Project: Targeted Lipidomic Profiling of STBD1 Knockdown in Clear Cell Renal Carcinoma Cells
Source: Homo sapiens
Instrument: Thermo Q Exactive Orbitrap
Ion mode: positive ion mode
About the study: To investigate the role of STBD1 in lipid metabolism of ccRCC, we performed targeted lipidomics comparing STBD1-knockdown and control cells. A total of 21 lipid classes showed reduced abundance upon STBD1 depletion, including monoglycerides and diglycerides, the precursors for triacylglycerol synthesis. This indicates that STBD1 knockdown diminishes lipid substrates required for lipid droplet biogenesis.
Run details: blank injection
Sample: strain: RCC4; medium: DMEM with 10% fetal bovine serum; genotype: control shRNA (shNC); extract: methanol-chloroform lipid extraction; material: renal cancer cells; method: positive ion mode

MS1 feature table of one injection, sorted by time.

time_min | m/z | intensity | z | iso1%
10.57 | 665.5096 | 1.0e5 | - | -
10.57 | 496.5092 | 7.1e4 | - | -
10.57 | 781.6230 | 5.9e4 | 1 | 36
10.57 | 563.5403 | 5.1e4 | - | -
10.57 | 920.5568 | 4.5e4 | - | -
10.57 | 816.5115 | 3.6e4 | - | -
10.57 | 362.9264 | 2.5e4 | - | -
10.57 | 369.2636 | 2.2e4 | - | -
10.60 | 730.5738 | 2.2e5 | 1 | 46
10.60 | 776.5564 | 1.5e5 | 1 | 54
10.60 | 665.5352 | 1.4e5 | 1 | 51
10.60 | 802.5712 | 8.9e4 | - | -
10.60 | 681.4845 | 7.2e4 | - | -
10.60 | 842.5441 | 6.2e4 | - | -
10.60 | 840.5746 | 6.1e4 | - | -
10.60 | 229.1435 | 3.8e4 | - | -
10.60 | 257.1746 | 2.9e4 | - | -
10.60 | 844.5409 | 2.8e4 | - | -
10.60 | 775.6328 | 2.6e4 | - | -
10.60 | 211.1328 | 1.8e4 | - | -
10.63 | 846.6697 | 1.5e5 | 1 | 45
10.63 | 524.5404 | 1.2e5 | - | -
10.63 | 1573.1922 | 8.2e4 | - | -
10.63 | 1123.9037 | 5.8e4 | - | -
10.63 | 824.5551 | 4.0e4 | - | -
10.63 | 527.4352 | 3.9e4 | - | -
10.63 | 762.6731 | 3.0e4 | - | -
10.66 | 1598.2079 | 3.1e5 | 1 | 84
10.66 | 895.5768 | 2.6e5 | 1 | 51
10.66 | 788.5414 | 2.3e5 | - | -
10.66 | 788.6932 | 2.3e5 | - | -
10.66 | 833.6507 | 2.0e5 | 1 | 63
10.66 | 788.5565 | 1.7e5 | - | -
10.66 | 797.5892 | 1.5e5 | 2 | 52
10.66 | 872.5685 | 1.0e5 | 1 | 53
10.66 | 936.5450 | 9.2e4 | 1 | 61
10.66 | 845.6118 | 7.2e4 | 1 | 44
10.66 | 1015.5697 | 6.7e4 | - | -
10.66 | 228.1958 | 6.2e4 | - | -
10.66 | 930.5531 | 6.1e4 | - | -
10.66 | 841.5782 | 5.3e4 | - | -
10.66 | 1008.5438 | 5.1e4 | - | -
10.66 | 241.2161 | 4.4e4 | - | -
10.66 | 808.6389 | 4.4e4 | - | -
10.66 | 866.5904 | 4.2e4 | - | -
10.66 | 848.6149 | 4.0e4 | - | -
10.66 | 328.2565 | 2.7e4 | - | -
10.66 | 477.3803 | 2.6e4 | - | -
10.66 | 327.2014 | 2.6e4 | - | -
10.66 | 269.1747 | 2.2e4 | - | -
10.68 | 904.6018 | 2.9e5 | 1 | 45
10.68 | 1310.2086 | 2.8e5 | 1 | 107
10.68 | 946.5744 | 2.8e5 | 1 | 36
10.68 | 770.5697 | 2.7e5 | 1 | 46
10.68 | 758.6057 | 1.6e5 | 1 | 43
10.68 | 824.1097 | 1.4e5 | - | -
10.68 | 894.5715 | 1.0e5 | - | -
10.68 | 1204.4066 | 9.6e4 | 2 | 123
10.68 | 921.5931 | 7.7e4 | - | -
10.68 | 941.5601 | 7.5e4 | - | -
10.68 | 1624.2210 | 7.1e4 | 1 | 152
10.68 | 824.6099 | 6.5e4 | - | -
10.68 | 972.5900 | 5.2e4 | - | -
10.68 | 385.2945 | 4.0e4 | - | -
10.68 | 388.2543 | 3.1e4 | - | -
10.68 | 280.2353 | 3.0e4 | - | -
10.68 | 555.5913 | 2.8e4 | - | -
10.71 | 785.6534 | 1.7e5 | 1 | 66
10.71 | 438.4673 | 1.6e5 | - | -
10.71 | 582.5824 | 9.8e4 | - | -
10.71 | 659.6948 | 9.0e4 | - | -
10.71 | 283.2630 | 6.4e4 | - | -
10.71 | 908.5677 | 5.5e4 | - | -
10.71 | 1082.5513 | 5.3e4 | - | -
10.71 | 277.2163 | 4.9e4 | - | -
10.71 | 849.6199 | 4.1e4 | - | -
10.71 | 413.7856 | 4.0e4 | - | -
10.71 | 267.2317 | 3.3e4 | - | -
10.71 | 245.1383 | 2.7e4 | - | -
10.71 | 208.1332 | 2.2e4 | - | -
10.71 | 201.1485 | 2.0e4 | - | -
10.73 | 1185.0442 | 9.9e4 | 1 | 108
10.73 | 620.5982 | 9.2e4 | - | -
10.73 | 1014.5606 | 8.4e4 | - | -
10.73 | 807.6358 | 7.5e4 | - | -
10.73 | 844.6413 | 6.9e4 | - | -
10.73 | 1004.5323 | 5.3e4 | - | -
10.73 | 666.4642 | 4.5e4 | - | -
10.73 | 227.1277 | 4.3e4 | - | -
10.73 | 829.7988 | 3.6e4 | - | -
10.73 | 752.6085 | 3.0e4 | - | -
10.73 | 222.1487 | 2.5e4 | - | -
10.73 | 330.2639 | 2.4e4 | - | -
10.76 | 734.6062 | 2.2e5 | 1 | 46
10.76 | 823.6056 | 1.7e5 | - | -
10.76 | 822.6019 | 1.4e5 | - | -
10.76 | 822.6636 | 1.1e5 | 1 | 54
10.76 | 804.5901 | 1.0e5 | 1 | 56
10.76 | 940.5559 | 5.5e4 | - | -
10.76 | 757.5908 | 4.0e4 | - | -
